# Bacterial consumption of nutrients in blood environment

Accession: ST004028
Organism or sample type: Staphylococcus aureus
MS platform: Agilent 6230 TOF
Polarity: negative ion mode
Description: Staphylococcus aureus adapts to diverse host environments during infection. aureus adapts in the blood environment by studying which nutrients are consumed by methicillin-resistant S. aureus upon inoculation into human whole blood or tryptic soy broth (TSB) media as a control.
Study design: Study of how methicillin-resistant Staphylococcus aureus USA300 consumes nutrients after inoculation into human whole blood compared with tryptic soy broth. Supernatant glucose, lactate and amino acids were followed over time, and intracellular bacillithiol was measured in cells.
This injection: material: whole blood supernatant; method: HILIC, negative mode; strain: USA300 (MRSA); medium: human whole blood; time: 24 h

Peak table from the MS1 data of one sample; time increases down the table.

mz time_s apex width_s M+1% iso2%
308.839 44 1.1e4 9 - -
257.000 44 1.1e4 5 - -
534.179 44 1.0e4 5 - -
453.228 44 9.6e3 6 - -
286.932 44 9.4e3 9 - -
828.014 44 9.3e3 4 - -
454.962 44 9.0e3 6 - -
631.994 44 8.8e3 5 - -
377.199 44 7.6e3 4 - -
563.199 44 7.2e3 6 - -
225.058 44 6.9e3 5 - -
801.247 44 6.9e3 12 - -
303.017 44 6.7e3 6 - -
401.119 44 6.2e3 8 - -
529.167 45 3.4e4 9 36 -
346.972 45 2.9e4 11 26 -
378.032 45 2.7e4 6 - -
214.002 45 2.7e4 6 - -
344.977 45 2.6e4 12 - -
57.975 45 2.5e4 5 - -
371.185 45 2.4e4 9 23 -
479.282 45 2.1e4 6 - -
348.955 45 2.0e4 11 - -
491.279 45 2.0e4 7 41 -
264.888 45 2.0e4 6 - -
284.988 45 2.0e4 4 - -
471.242 45 1.9e4 8 - -
433.060 45 1.7e4 6 - -
264.926 45 1.7e4 12 - -
807.082 45 1.3e4 4 - -
489.269 45 1.2e4 8 - -
226.015 45 1.2e4 6 - -
469.227 45 1.2e4 8 - -
484.082 45 1.1e4 5 - -
345.972 45 1.1e4 11 - -
232.008 45 1.1e4 14 - -
402.021 45 1.0e4 8 - -
314.725 45 9.8e3 9 - -
633.322 45 9.7e3 13 - -
507.273 45 9.7e3 6 - -
493.285 45 9.4e3 5 - -
462.090 45 9.4e3 8 - -
464.999 45 8.9e3 6 - -
548.184 45 8.9e3 7 - -
481.292 45 8.1e3 6 - -
546.309 45 6.2e3 7 - -
443.014 45 6.1e3 5 - -
406.064 45 5.8e3 4 - -
700.283 46 1.3e4 7 52 -
270.747 46 9.9e3 5 - -
444.071 46 9.7e3 8 - -
483.208 46 9.4e3 5 - -
514.893 46 8.0e3 8 - -
1038.001 46 7.5e3 5 - -
379.029 46 7.4e3 8 - -
515.149 46 6.3e3 9 - -
496.008 47 2.4e4 7 39 110
440.011 47 2.2e4 5 - -
245.753 47 2.1e4 13 - -
192.916 47 1.1e4 5 - -
476.139 47 1.0e4 9 - -
722.264 47 1.0e4 6 - -
316.039 47 9.2e3 11 - -
216.790 47 9.1e3 10 - -
200.814 47 7.6e3 9 - -
246.003 48 2.0e4 8 - -
331.653 48 1.9e4 10 - -
218.788 48 1.7e4 11 - -
547.181 48 1.7e4 10 - -
294.687 48 1.6e4 10 - -
329.656 48 1.6e4 10 - -
305.067 48 1.5e4 13 - -
529.260 48 1.2e4 8 - -
675.198 48 1.1e4 13 - -
716.279 48 7.4e3 6 - -
738.256 48 7.0e3 5 - -
302.922 48 6.3e3 5 - -
634.326 48 6.2e3 12 - -
1050.337 48 5.9e3 12 - -
333.651 49 9.0e3 9 - -
198.816 49 6.9e3 7 - -
342.027 50 1.7e4 7 - -
296.685 50 1.5e4 11 - -
800.244 50 1.4e4 14 - -
201.014 50 1.2e4 6 - -
421.079 50 1.0e4 8 - -
226.760 50 9.8e3 11 - -
925.291 50 9.4e3 13 - -
414.074 50 8.4e3 6 - -
198.812 50 6.9e3 11 - -
653.299 50 6.1e3 5 - -
292.689 50 6.0e3 6 - -
384.066 51 3.0e4 9 - -
382.067 51 2.7e4 8 - -
283.709 51 2.0e4 11 - -
340.022 51 1.8e4 8 - -
301.767 51 1.7e4 11 - -
441.088 51 1.0e4 7 - -
299.770 51 9.3e3 11 - -
933.617 51 6.3e3 7 - -
